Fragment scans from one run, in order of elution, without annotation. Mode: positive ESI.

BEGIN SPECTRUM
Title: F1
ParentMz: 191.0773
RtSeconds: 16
191.0770, 100
122.9236, 7
175.0003, 5
174.0151, 3
173.0262, 2
151.0156, 2
125.1019, 1
134.0108, 1
164.0199, 1
189.1520, 1
162.0244, 1
178.0025, 1
131.0890, 1
147.0042, 1
130.0805, 1
138.9957, 1
102.9727, 1
181.0111, 1
END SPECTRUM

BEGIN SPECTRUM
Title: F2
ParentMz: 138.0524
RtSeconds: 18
138.0519, 100
121.0384, 10
98.9765, 9
119.0206, 3
126.0139, 3
93.0467, 2
130.9696, 2
118.9249, 2
84.0467, 2
134.9980, 2
113.0592, 1
122.0954, 1
END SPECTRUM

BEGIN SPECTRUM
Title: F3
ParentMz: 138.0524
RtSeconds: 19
138.0528, 100
121.0399, 10
98.9713, 2
128.0601, 2
95.0584, 2
116.0519, 2
129.1012, 2
122.0409, 2
84.0455, 1
130.0748, 1
END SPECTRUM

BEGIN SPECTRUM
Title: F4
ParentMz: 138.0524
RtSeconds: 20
138.0521, 100
121.0406, 7
130.0851, 2
97.0412, 2
119.0345, 2
116.9869, 2
122.0501, 1
95.0590, 1
83.0519, 1
84.0813, 1
98.9690, 1
END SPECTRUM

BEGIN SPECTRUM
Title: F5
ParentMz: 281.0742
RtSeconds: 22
281.0726, 100
132.0987, 21
150.0583, 17
129.1041, 8
215.0683, 8
219.0189, 7
210.0413, 7
225.0441, 7
262.1264, 7
170.0428, 6
279.0829, 6
151.0545, 5
166.0903, 5
244.1365, 5
272.0712, 5
180.1141, 5
208.0166, 5
126.0516, 5
END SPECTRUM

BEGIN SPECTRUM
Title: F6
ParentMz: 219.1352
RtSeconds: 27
219.1362, 100
201.1223, 30
86.0984, 22
85.0271, 21
125.9856, 20
201.0904, 13
90.0539, 12
200.1098, 12
132.0976, 10
100.0755, 9
162.0042, 8
130.0542, 8
120.0139, 7
195.0177, 7
187.0800, 7
203.0868, 7
126.0248, 7
88.0405, 7
END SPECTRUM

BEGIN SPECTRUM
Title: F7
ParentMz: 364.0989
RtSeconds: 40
188.0677, 100
364.1000, 86
123.0543, 49
144.0396, 15
170.0553, 11
85.0264, 10
362.1776, 10
126.0284, 9
131.0322, 7
217.0787, 6
159.0302, 6
189.0737, 5
245.0755, 5
132.1089, 5
136.0742, 5
213.0907, 4
233.1073, 4
86.0955, 4
END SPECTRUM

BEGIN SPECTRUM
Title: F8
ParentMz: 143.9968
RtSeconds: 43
84.9596, 100
116.9829, 39
143.9939, 22
102.9673, 21
126.0904, 16
98.9734, 15
76.0708, 15
125.9874, 15
98.0584, 13
116.0716, 12
126.9922, 12
125.0920, 10
END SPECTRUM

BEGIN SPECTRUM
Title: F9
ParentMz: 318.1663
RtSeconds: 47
201.1211, 100
316.1830, 92
318.1683, 82
201.0862, 57
300.1591, 48
217.1168, 48
143.1166, 38
285.1505, 36
133.0620, 34
147.0772, 32
301.1006, 29
243.1331, 29
130.0856, 27
215.1394, 25
218.1250, 25
202.0884, 24
171.1186, 24
299.1553, 23
END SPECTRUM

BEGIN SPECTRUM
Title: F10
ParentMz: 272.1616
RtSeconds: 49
272.1630, 100
173.0924, 22
155.0794, 22
127.0869, 15
167.0822, 13
215.1349, 12
236.0683, 12
253.1340, 12
175.1176, 12
250.0995, 11
226.1082, 10
156.0799, 10
256.1363, 10
179.0784, 10
158.1441, 9
225.0910, 9
242.1046, 9
145.1100, 9
END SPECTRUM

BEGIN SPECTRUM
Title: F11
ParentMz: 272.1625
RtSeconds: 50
272.1615, 100
127.0846, 38
173.0946, 32
256.1378, 32
110.0706, 27
155.0849, 24
116.0728, 20
130.0860, 19
129.0679, 18
171.0757, 16
132.0430, 16
203.0823, 16
175.1234, 15
240.1196, 15
114.0546, 14
255.1382, 14
195.0891, 13
201.0908, 13
END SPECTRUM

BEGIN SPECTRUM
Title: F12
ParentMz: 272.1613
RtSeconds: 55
272.1606, 100
155.0802, 57
173.0931, 46
139.0533, 35
127.0853, 29
122.1523, 17
215.1425, 17
189.0322, 13
255.1363, 11
248.1115, 11
209.1338, 10
216.1460, 10
177.1388, 10
185.0965, 10
91.0379, 10
212.0949, 10
263.1468, 10
267.1244, 10
END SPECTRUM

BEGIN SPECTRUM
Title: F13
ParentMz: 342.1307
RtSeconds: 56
116.0709, 100
227.1038, 39
342.1322, 24
199.0743, 10
227.0658, 9
117.0743, 9
187.1064, 9
120.0822, 7
166.0857, 7
340.1569, 7
199.1083, 7
168.1041, 6
181.1010, 6
202.0474, 6
230.1146, 6
181.0591, 5
136.0746, 5
300.9918, 5
END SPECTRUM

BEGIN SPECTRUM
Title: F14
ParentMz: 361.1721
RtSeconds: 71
188.0675, 100
123.0542, 35
85.0297, 13
170.0526, 12
359.2045, 8
361.1717, 8
144.0382, 7
215.1430, 7
245.0771, 7
126.0298, 6
344.1367, 6
197.1269, 5
141.0192, 5
247.1251, 5
359.2482, 5
141.0664, 4
159.0300, 4
229.1195, 4
END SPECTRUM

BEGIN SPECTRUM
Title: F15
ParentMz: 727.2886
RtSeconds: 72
274.0901, 100
292.1044, 35
126.0566, 19
204.0847, 19
186.0782, 17
166.0859, 16
197.0450, 15
217.1191, 14
709.3294, 14
168.0621, 12
710.3382, 12
303.1634, 12
294.1150, 11
300.1179, 11
399.1869, 11
145.0528, 11
506.2406, 11
144.0682, 10
END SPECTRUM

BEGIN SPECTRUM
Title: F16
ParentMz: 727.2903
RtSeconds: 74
274.0947, 100
292.1038, 72
204.0880, 23
657.2224, 19
506.2404, 18
201.1238, 17
197.0457, 17
275.0944, 17
300.1218, 15
166.0852, 14
163.0590, 13
179.0378, 12
186.0775, 12
293.1023, 12
215.0543, 12
167.0342, 12
389.2155, 11
155.0267, 10
END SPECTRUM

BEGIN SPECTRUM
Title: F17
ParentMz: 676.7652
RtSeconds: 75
274.0922, 100
292.1031, 89
204.0883, 65
217.1205, 64
197.0426, 35
179.0315, 21
186.0775, 21
121.0278, 20
199.0605, 20
214.0758, 17
366.1397, 16
274.0550, 16
86.0974, 16
608.2797, 16
167.0348, 15
233.1483, 14
145.0557, 14
218.1265, 13
END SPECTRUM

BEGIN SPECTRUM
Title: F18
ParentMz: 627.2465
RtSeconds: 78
274.0911, 100
292.1041, 58
204.0861, 47
186.0747, 37
624.2186, 27
495.1803, 25
182.0486, 24
348.1022, 24
145.0492, 23
197.0458, 23
256.0835, 23
126.0259, 19
121.0319, 17
177.0895, 17
189.0890, 17
319.0703, 17
329.1889, 17
334.1562, 17
END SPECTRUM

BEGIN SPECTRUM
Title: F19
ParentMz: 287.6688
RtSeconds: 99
187.1429, 100
86.0956, 61
215.1389, 35
173.0931, 32
143.1188, 26
187.1101, 25
131.0806, 24
158.0906, 22
175.1227, 18
197.1268, 18
171.1064, 15
147.1134, 15
88.0409, 14
211.1218, 14
159.0724, 13
286.1423, 13
116.0684, 12
272.1814, 12
END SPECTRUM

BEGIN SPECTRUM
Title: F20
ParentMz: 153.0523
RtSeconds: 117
153.0528, 100
87.0257, 28
145.0506, 28
114.0393, 27
107.0496, 24
139.0556, 14
100.0260, 11
105.0558, 10
120.0828, 9
133.0537, 8
117.0577, 8
135.0285, 8
147.0896, 8
90.0455, 7
143.0557, 6
115.0401, 5
END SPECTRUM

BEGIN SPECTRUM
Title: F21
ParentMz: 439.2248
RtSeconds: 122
354.1718, 100
171.1136, 32
354.6753, 24
439.2227, 23
143.1162, 17
355.1721, 12
215.1409, 11
110.0720, 11
389.6965, 7
116.0699, 6
437.2047, 6
227.1036, 6
162.1033, 6
324.1386, 6
437.2363, 6
213.1236, 5
267.1112, 5
211.1448, 5
END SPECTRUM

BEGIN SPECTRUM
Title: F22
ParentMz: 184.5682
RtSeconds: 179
160.0433, 100
175.0880, 89
130.0668, 36
115.0219, 34
106.0632, 32
87.0253, 28
159.0607, 23
147.0936, 21
153.0521, 20
164.0689, 17
114.0389, 17
133.0345, 17
165.0671, 15
132.0827, 14
159.0965, 14
176.0591, 13
174.1093, 13
145.9323, 13
END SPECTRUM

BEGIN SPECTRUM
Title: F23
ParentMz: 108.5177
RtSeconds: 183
87.0049, 100
96.9859, 16
80.0564, 14
96.0085, 12
END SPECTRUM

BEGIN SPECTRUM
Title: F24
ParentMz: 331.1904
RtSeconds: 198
331.1886, 100
136.0746, 61
313.1819, 57
267.1740, 57
120.0833, 54
269.1265, 43
86.0961, 41
329.1762, 38
167.0888, 35
213.1236, 34
116.0744, 33
169.0997, 33
269.1512, 31
104.0555, 31
295.1624, 27
193.1040, 26
269.2043, 26
172.0980, 25
END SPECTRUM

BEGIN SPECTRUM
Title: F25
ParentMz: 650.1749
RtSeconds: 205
552.2097, 100
551.1978, 99
516.1865, 96
534.1967, 91
462.2686, 45
533.1924, 41
517.1906, 29
553.2083, 24
570.2158, 21
514.1764, 20
535.2059, 18
337.2552, 18
500.1531, 15
554.2186, 15
518.1758, 14
463.2632, 13
515.1900, 13
499.1462, 10
END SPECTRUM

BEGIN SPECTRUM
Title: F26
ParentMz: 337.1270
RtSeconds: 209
160.0430, 100
324.1430, 42
120.0816, 33
333.0876, 31
279.1115, 25
115.0188, 24
86.0951, 24
191.0846, 23
146.0611, 20
229.1558, 20
114.0383, 20
145.0782, 18
201.0650, 18
325.1376, 18
257.1060, 17
289.2195, 16
130.0479, 15
161.0986, 14
END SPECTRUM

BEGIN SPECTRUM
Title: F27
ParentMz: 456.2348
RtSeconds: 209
116.0706, 100
341.1693, 26
214.1107, 19
229.1547, 17
182.1196, 15
313.1748, 11
120.0835, 11
136.0739, 10
456.2378, 10
86.0984, 9
215.1426, 8
132.1052, 7
454.2525, 7
177.0556, 7
106.0664, 7
324.2229, 7
196.1004, 7
263.1334, 7
END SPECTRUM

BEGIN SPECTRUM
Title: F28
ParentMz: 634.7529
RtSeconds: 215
536.2336, 100
462.2658, 74
537.2383, 33
314.1714, 30
480.2780, 22
554.2433, 21
337.2525, 19
538.2325, 18
324.1370, 15
227.1441, 13
463.2755, 13
498.2908, 12
632.3237, 11
136.0745, 11
500.2121, 10
185.1323, 10
464.2423, 10
307.1169, 10
END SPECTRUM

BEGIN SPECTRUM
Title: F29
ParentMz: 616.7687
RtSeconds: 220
480.2786, 100
126.0216, 44
324.1394, 32
462.2669, 31
498.2890, 28
337.2535, 27
481.2783, 24
514.2120, 20
307.1164, 17
520.2697, 14
355.2658, 13
463.2723, 13
524.2020, 12
482.2802, 12
333.0899, 12
174.0572, 12
106.0659, 11
325.1406, 9
END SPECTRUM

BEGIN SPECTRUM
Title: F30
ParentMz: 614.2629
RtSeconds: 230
480.2769, 100
462.2674, 60
126.0210, 57
498.2881, 32
514.2104, 32
481.2840, 31
324.1418, 29
520.2767, 25
355.2692, 22
504.2776, 21
499.2874, 19
187.1083, 18
213.1241, 16
463.2614, 16
209.1318, 16
337.2531, 15
496.2703, 14
150.0653, 14
END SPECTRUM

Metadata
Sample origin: Mus musculus
Instrument: maXis
Preparation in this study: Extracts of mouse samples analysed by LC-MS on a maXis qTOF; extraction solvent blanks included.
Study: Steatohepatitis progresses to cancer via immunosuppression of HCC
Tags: HCC, NAFLD, NASH
Repository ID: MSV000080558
